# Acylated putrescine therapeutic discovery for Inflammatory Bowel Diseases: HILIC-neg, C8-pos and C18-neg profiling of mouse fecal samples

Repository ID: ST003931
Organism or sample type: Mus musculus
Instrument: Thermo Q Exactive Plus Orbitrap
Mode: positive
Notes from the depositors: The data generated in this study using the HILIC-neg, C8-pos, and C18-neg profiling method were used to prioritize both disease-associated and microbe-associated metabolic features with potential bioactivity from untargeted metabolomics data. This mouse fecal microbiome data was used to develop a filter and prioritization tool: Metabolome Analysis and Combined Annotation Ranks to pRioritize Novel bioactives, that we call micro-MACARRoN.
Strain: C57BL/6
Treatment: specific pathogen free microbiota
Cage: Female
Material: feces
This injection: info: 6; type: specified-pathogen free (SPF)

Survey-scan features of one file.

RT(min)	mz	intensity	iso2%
7.84	443.410	2.5e6	-
7.84	465.391	4.4e6	5
7.84	460.436	3.6e6	5
7.84	662.498	2.9e6	-
7.85	740.568	3.3e6	14
7.85	718.583	3.1e6	11
7.90	650.475	9.0e6	10
7.92	444.405	5.4e7	5
7.92	449.360	6.2e6	6
7.92	625.551	2.4e6	8
7.92	696.855	2.3e6	-
7.92	452.362	1.9e6	-
7.92	397.383	5.2e6	4
7.93	430.380	2.8e7	9
7.93	445.368	3.3e6	4
7.94	429.373	1.7e7	-
7.94	453.370	2.5e6	-
7.94	696.520	2.0e6	-
7.95	738.548	2.1e6	-
7.95	423.360	8.3e6	3
7.95	401.378	7.2e6	5
7.95	383.367	3.1e6	-
7.95	418.404	2.7e6	4
7.98	470.420	2.4e7	5
7.98	475.376	3.8e6	5
7.99	681.845	3.4e6	-
7.99	745.553	2.0e6	-
8.01	641.510	2.4e6	8
8.03	578.512	4.1e6	7
8.03	556.530	6.4e6	-
8.03	685.624	4.2e6	12
8.04	435.360	2.4e6	-
8.04	730.542	1.9e6	-
8.07	236.071	7.1e6	-
8.08	360.324	2.7e6	-
8.08	716.202	2.2e6	-
8.12	664.491	2.2e7	9
8.12	701.192	3.2e6	-
8.12	764.900	1.9e6	-
8.13	596.597	1.3e7	9
8.20	256.263	2.7e6	-
8.20	458.420	2.5e7	5
8.20	463.375	3.6e6	4
8.20	226.180	2.3e6	-
8.21	655.525	4.0e6	9
8.21	677.507	2.6e6	7
8.22	437.375	1.5e7	4
8.22	432.420	7.4e6	5
8.22	735.215	1.8e6	-
8.22	415.393	1.9e7	5
8.22	570.545	9.0e6	8
8.22	397.383	7.4e6	4
8.22	592.527	5.1e6	8
8.22	702.506	4.7e6	12
8.22	562.519	2.4e6	9
8.23	851.761	1.9e6	19
8.24	484.436	4.4e6	6
8.24	720.874	3.6e6	-
8.24	704.578	3.8e6	-
8.25	703.574	9.2e6	-
8.25	720.539	2.8e6	-
8.28	550.628	3.8e6	9
8.33	783.573	1.9e6	-
8.33	581.436	1.9e6	-
8.34	236.071	7.1e6	-
8.34	782.569	3.9e6	-
8.34	360.323	2.7e6	3
8.34	665.532	2.3e6	10
8.34	754.896	1.9e6	-
8.36	740.221	3.2e6	-
8.37	732.554	2.3e6	12
8.38	560.501	4.7e6	4
8.38	538.519	3.7e6	8
8.38	739.887	2.6e6	-
8.39	740.546	1.5e7	13
8.40	678.507	7.9e6	10
8.44	495.380	2.4e6	6
8.45	490.425	5.0e7	6
8.45	473.399	1.3e7	6
8.45	504.441	6.7e6	-
8.46	531.452	2.1e6	-
8.48	806.569	3.0e6	10
8.48	759.234	2.2e6	-
8.49	472.436	1.4e7	5
8.49	759.902	2.1e6	-
8.51	691.548	5.5e6	11
8.52	758.569	3.5e7	13
8.52	716.522	2.1e6	9
8.52	780.551	2.7e6	-
8.54	782.569	1.3e7	13
8.56	624.629	8.5e6	10
8.57	632.525	8.7e6	10
8.57	679.548	2.3e6	11
8.57	586.517	2.1e6	-
8.57	564.535	1.9e6	9
8.57	637.480	1.0e7	10
8.65	563.465	2.4e6	-
8.69	784.585	9.9e6	-
8.69	734.569	5.4e6	11
8.73	486.452	2.8e6	6
